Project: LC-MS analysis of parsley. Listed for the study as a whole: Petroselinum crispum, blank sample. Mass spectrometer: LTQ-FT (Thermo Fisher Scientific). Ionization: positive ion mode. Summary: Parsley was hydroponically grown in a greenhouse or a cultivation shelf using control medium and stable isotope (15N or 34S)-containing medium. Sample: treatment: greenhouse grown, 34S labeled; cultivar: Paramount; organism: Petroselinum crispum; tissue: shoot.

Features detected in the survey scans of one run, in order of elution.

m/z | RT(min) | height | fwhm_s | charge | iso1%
616.2592 | 43.74 | 1.1e5 | 17 | - | -
450.1968 | 43.74 | 8.9e4 | 30 | - | -
539.3422 | 43.74 | 8.8e4 | 100 | 1 | 29
641.1718 | 43.74 | 7.0e4 | 17 | - | -
464.1757 | 43.74 | 6.9e4 | 17 | - | -
547.3342 | 43.74 | 5.6e4 | 17 | - | -
421.2035 | 43.74 | 4.7e4 | 21 | - | -
321.0791 | 43.74 | 2.3e4 | 21 | - | -
547.2430 | 43.74 | 2.0e4 | 16 | - | -
578.3573 | 43.80 | 1.9e5 | 20 | 1 | 33
571.2559 | 43.80 | 1.6e5 | 20 | - | -
861.4321 | 43.80 | 9.8e4 | 55 | - | -
515.2875 | 43.80 | 8.2e4 | 16 | - | -
433.1705 | 43.80 | 6.4e4 | 25 | - | -
476.1772 | 43.80 | 5.9e4 | 25 | - | -
595.1670 | 43.80 | 5.0e4 | 16 | - | -
387.2014 | 43.80 | 4.9e4 | 26 | - | -
859.4188 | 43.80 | 4.6e4 | 57 | 1 | 53
878.4620 | 43.80 | 4.5e4 | 52 | 1 | 37
876.4482 | 43.80 | 4.2e4 | 38 | - | -
348.1285 | 43.80 | 3.7e4 | 16 | - | -
289.0914 | 43.80 | 3.6e4 | 16 | - | -
323.0747 | 43.80 | 3.3e4 | 16 | - | -
376.1220 | 43.80 | 3.1e4 | 21 | - | -
652.4117 | 43.87 | 2.0e5 | 25 | - | -
622.3643 | 43.87 | 1.9e5 | 16 | 1 | 29
436.2172 | 43.87 | 6.9e4 | 21 | - | -
538.3199 | 43.87 | 2.6e4 | 34 | - | -
877.4393 | 43.87 | 1.9e4 | 47 | - | -
639.1556 | 43.94 | 8.7e4 | 17 | - | -
506.2969 | 43.94 | 4.9e4 | 24 | - | -
401.1801 | 43.94 | 4.0e4 | 17 | - | -
714.3944 | 43.94 | 3.6e4 | 20 | - | -
614.2647 | 43.94 | 3.3e4 | 40 | - | -
679.3527 | 43.94 | 3.3e4 | 44 | - | -
721.2518 | 43.94 | 2.8e4 | 20 | - | -
387.1641 | 43.94 | 2.5e4 | 13 | - | -
474.3272 | 44.01 | 1.6e5 | 20 | - | -
467.2254 | 44.01 | 1.4e5 | 20 | - | -
473.2026 | 44.01 | 9.0e4 | 16 | - | -
574.2501 | 44.01 | 7.5e4 | 20 | - | -
549.1466 | 44.01 | 6.1e4 | 16 | - | -
451.2496 | 44.01 | 3.8e4 | 16 | - | -
650.3047 | 44.01 | 2.0e4 | 18 | - | -
482.2597 | 44.09 | 7.4e4 | 31 | - | -
457.2433 | 44.09 | 4.9e4 | 16 | - | -
687.4159 | 44.09 | 2.0e4 | 15 | - | -
497.1648 | 44.09 | 1.6e4 | 16 | - | -
434.2757 | 44.09 | 1.6e4 | 12 | - | -
492.2083 | 44.14 | 1.7e5 | 19 | 1 | 23
475.2173 | 44.14 | 1.2e5 | 23 | 1 | 25
542.2577 | 44.14 | 5.7e4 | 15 | - | -
363.1795 | 44.14 | 5.3e4 | 15 | - | -
525.2321 | 44.14 | 4.3e4 | 15 | - | -
432.1502 | 44.14 | 4.2e4 | 10 | - | -
345.1691 | 44.14 | 2.9e4 | 12 | - | -
322.1648 | 44.14 | 1.6e4 | 12 | - | -
501.2326 | 44.17 | 1.1e5 | 19 | - | -
586.2497 | 44.17 | 9.0e4 | 19 | 1 | 33
592.2233 | 44.17 | 6.3e4 | 14 | - | -
720.2507 | 44.17 | 5.7e4 | 23 | - | -
433.1130 | 44.17 | 5.1e4 | 31 | 1 | 25
415.1589 | 44.17 | 3.4e4 | 32 | 1 | 33
369.1911 | 44.17 | 2.6e4 | 14 | - | -
609.1420 | 44.17 | 2.4e4 | 14 | - | -
267.0866 | 44.17 | 2.4e4 | 10 | - | -
511.2372 | 44.17 | 2.1e4 | 23 | - | -
638.2275 | 44.20 | 7.7e4 | 16 | - | -
349.1397 | 44.20 | 3.1e4 | 11 | - | -
511.3124 | 44.20 | 1.6e4 | 44 | - | -
399.1648 | 44.25 | 5.6e4 | 23 | 1 | 20
663.3602 | 44.25 | 3.8e4 | 16 | - | -
681.3672 | 44.25 | 2.8e4 | 32 | - | -
462.2310 | 44.25 | 2.7e4 | 103 | - | -
455.1325 | 44.25 | 2.6e4 | 11 | - | -
439.1580 | 44.25 | 2.0e4 | 19 | - | -
209.1534 | 44.25 | 1.9e4 | 11 | - | -
538.2287 | 44.32 | 1.0e5 | 16 | 1 | 38
339.1063 | 44.32 | 6.5e4 | 22 | - | -
395.1912 | 44.32 | 4.5e4 | 20 | - | -
627.3219 | 44.32 | 4.4e4 | 20 | - | -
341.1390 | 44.32 | 4.4e4 | 18 | - | -
685.4000 | 44.32 | 4.2e4 | 32 | 1 | 51
380.1912 | 44.32 | 4.1e4 | 27 | - | -
475.1525 | 44.32 | 2.6e4 | 16 | - | -
249.0604 | 44.32 | 1.7e4 | 20 | - | -
717.3924 | 44.40 | 3.4e4 | 18 | - | -
362.1096 | 44.47 | 1.5e5 | 21 | - | -
529.2671 | 44.47 | 1.2e5 | 17 | 1 | 27
585.2339 | 44.47 | 1.1e5 | 17 | - | -
592.3329 | 44.47 | 1.0e5 | 13 | - | -
435.1285 | 44.47 | 6.2e4 | 17 | - | -
346.1858 | 44.47 | 4.5e4 | 17 | - | -
273.0752 | 44.47 | 2.4e4 | 17 | - | -
611.1621 | 44.54 | 1.6e5 | 21 | - | -
622.3832 | 44.54 | 1.5e5 | 17 | - | -
615.2811 | 44.54 | 1.2e5 | 17 | - | -
423.1288 | 44.54 | 1.0e5 | 21 | - | -
666.3901 | 44.54 | 9.4e4 | 16 | 1 | 33
540.3445 | 44.54 | 2.4e4 | 41 | - | -
